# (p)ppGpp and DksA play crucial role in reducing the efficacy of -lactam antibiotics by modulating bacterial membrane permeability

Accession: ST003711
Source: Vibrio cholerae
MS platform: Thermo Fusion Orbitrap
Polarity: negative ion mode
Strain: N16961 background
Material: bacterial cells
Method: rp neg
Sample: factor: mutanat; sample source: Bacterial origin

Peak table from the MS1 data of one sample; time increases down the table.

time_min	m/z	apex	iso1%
2.97	72.9929	2.1e4	-
2.97	103.0399	1.6e4	-
2.97	348.8593	1.6e4	-
2.97	226.9093	1.1e4	-
2.97	201.0381	1.1e4	-
2.97	226.9954	3.0e3	-
3.00	261.8925	1.7e4	-
3.00	307.8907	1.5e4	-
3.00	252.9968	1.5e4	-
3.00	281.9502	1.2e4	-
3.00	235.9446	1.1e4	-
3.00	311.8751	9.2e3	-
3.00	159.8937	5.3e3	-
3.00	365.8889	4.8e3	-
3.00	159.9863	4.5e3	-
3.00	140.0352	3.1e3	-
3.03	215.8869	1.5e4	-
3.03	253.8608	1.2e4	-
3.03	225.9157	1.2e4	-
3.03	251.8637	1.1e4	-
3.03	271.9213	9.8e3	-
3.03	263.8896	9.2e3	-
3.03	217.8839	8.1e3	-
3.03	205.0354	4.8e3	-
3.03	321.9044	4.4e3	-
3.03	162.0420	3.3e3	-
3.03	274.8591	3.2e3	-
3.03	88.0119	3.2e3	-
3.03	300.9024	2.9e3	-
3.06	664.0565	2.1e4	34
3.06	677.0907	1.2e4	-
3.06	135.0309	3.9e3	-
3.06	139.0035	3.5e3	-
3.06	112.0039	2.9e3	-
3.09	655.1092	3.2e4	22
3.09	268.0440	2.3e4	-
3.09	180.8996	1.6e4	-
3.09	201.9061	8.7e3	-
3.09	732.0441	8.0e3	-
3.09	188.9331	6.9e3	-
3.09	298.9736	5.7e3	-
3.09	266.8508	5.0e3	-
3.09	194.8557	3.8e3	-
3.09	222.8423	2.7e3	-
3.12	670.1651	9.5e3	-
3.12	224.9088	6.2e3	-
3.12	343.9063	3.2e3	-
3.15	337.0446	6.5e3	-
3.15	173.0068	6.0e3	-
3.15	330.8994	4.3e3	-
3.15	244.9856	4.0e3	-
3.15	244.8847	3.9e3	-
3.15	158.0458	2.9e3	-
3.18	161.0454	1.3e4	-
3.18	184.9159	8.1e3	-
3.18	218.0493	7.1e3	-
3.18	74.0245	3.3e3	-
3.18	160.8437	3.2e3	-
3.18	617.2258	2.9e3	-
3.18	442.0175	2.5e3	-
3.21	388.8914	8.4e3	-
3.21	237.9078	5.7e3	-
3.21	291.8837	4.6e3	-
3.21	292.8702	4.2e3	-
3.21	433.8369	4.1e3	-
3.21	169.0869	4.0e3	-
3.21	391.8880	4.0e3	-
3.21	297.8618	3.4e3	-
3.21	174.8871	3.4e3	-
3.21	107.9937	2.9e3	-
3.24	90.9954	1.0e4	-
3.24	181.9472	4.2e3	-
3.24	155.8655	4.2e3	-
3.24	333.0942	3.8e3	-
3.24	377.0056	3.8e3	-
3.24	143.1076	3.5e3	-
3.24	191.9300	3.4e3	-
3.24	153.8998	3.4e3	-
3.24	410.8126	3.3e3	-
3.24	313.9380	3.1e3	-
3.24	511.7925	3.0e3	-
3.24	95.0249	2.9e3	-
3.24	462.8791	2.6e3	-
3.27	134.0471	3.1e4	-
3.27	146.9232	2.4e4	-
3.27	129.9362	9.4e3	-
3.27	91.2348	6.7e3	-
3.27	403.8787	4.7e3	-
3.30	258.9161	1.7e4	-
3.30	353.8961	1.6e4	-
3.30	123.9463	8.9e3	-
3.30	392.8684	6.9e3	-
3.30	196.9439	5.8e3	-
3.30	182.9000	4.8e3	-
3.30	156.8948	4.1e3	-
3.33	116.0351	3.0e4	-
3.33	248.9220	9.0e3	-
3.33	125.0355	5.4e3	-
3.33	179.8418	3.6e3	-
3.33	165.8439	3.6e3	-
